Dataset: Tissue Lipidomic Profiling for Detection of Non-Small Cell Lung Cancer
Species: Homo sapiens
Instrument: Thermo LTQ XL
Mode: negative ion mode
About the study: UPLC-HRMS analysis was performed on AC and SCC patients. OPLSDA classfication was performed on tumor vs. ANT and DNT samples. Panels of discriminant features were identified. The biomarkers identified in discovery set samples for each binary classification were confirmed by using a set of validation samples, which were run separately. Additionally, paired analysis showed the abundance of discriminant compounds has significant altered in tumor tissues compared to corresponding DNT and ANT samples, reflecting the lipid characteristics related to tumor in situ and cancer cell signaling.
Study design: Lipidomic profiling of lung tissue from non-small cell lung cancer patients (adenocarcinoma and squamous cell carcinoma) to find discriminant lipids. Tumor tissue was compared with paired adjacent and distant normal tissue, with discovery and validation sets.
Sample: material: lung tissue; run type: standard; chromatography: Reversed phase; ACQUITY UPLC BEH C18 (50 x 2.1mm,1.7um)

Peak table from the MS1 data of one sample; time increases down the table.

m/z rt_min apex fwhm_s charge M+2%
455.0619 9.99 3.2e4 27 - -
152.0637 9.99 3.1e4 9 - -
235.9261 9.99 3.1e4 13 - -
300.9024 9.99 2.9e4 20 - -
198.9662 9.99 2.5e4 13 - -
196.0280 9.99 2.3e4 8 - -
342.1292 9.99 2.3e4 14 - -
205.9184 9.99 2.3e4 21 - -
135.0302 9.99 2.0e4 7 - -
182.9541 9.99 1.9e4 12 - -
297.2439 9.99 1.8e4 7 - -
188.8871 10.01 3.4e4 85 - -
524.0933 10.01 2.6e4 71 - -
440.8895 10.01 2.3e4 8 - -
295.0824 10.03 4.2e4 60 - -
112.0028 10.03 4.1e4 24 - -
140.0343 10.03 3.2e4 85 - -
125.0233 10.03 2.7e4 55 - -
307.0670 10.03 2.7e4 8 - -
437.0421 10.03 2.3e4 13 - -
257.8424 10.03 1.8e4 11 - -
204.9400 10.05 3.4e4 28 - -
116.9273 10.05 3.4e4 101 - -
150.0300 10.05 3.3e4 101 - -
201.1128 10.05 2.6e4 9 - -
291.0341 10.05 2.2e4 8 - -
210.0418 10.05 2.1e4 16 - -
310.1318 10.07 2.9e4 6 - -
323.0602 10.07 2.8e4 36 - -
191.0567 10.07 2.3e4 13 - -
190.0617 10.07 2.2e4 47 - -
160.0145 10.07 2.0e4 8 - -
248.9734 10.09 2.8e4 12 - -
249.0785 10.09 2.7e4 8 - -
189.0411 10.09 2.5e4 13 - -
340.2037 10.09 2.4e4 45 - -
201.0774 10.09 2.4e4 20 - -
841.6055 10.09 2.3e4 7 - -
321.0613 10.09 2.0e4 11 - -
203.0601 10.09 1.9e4 11 - -
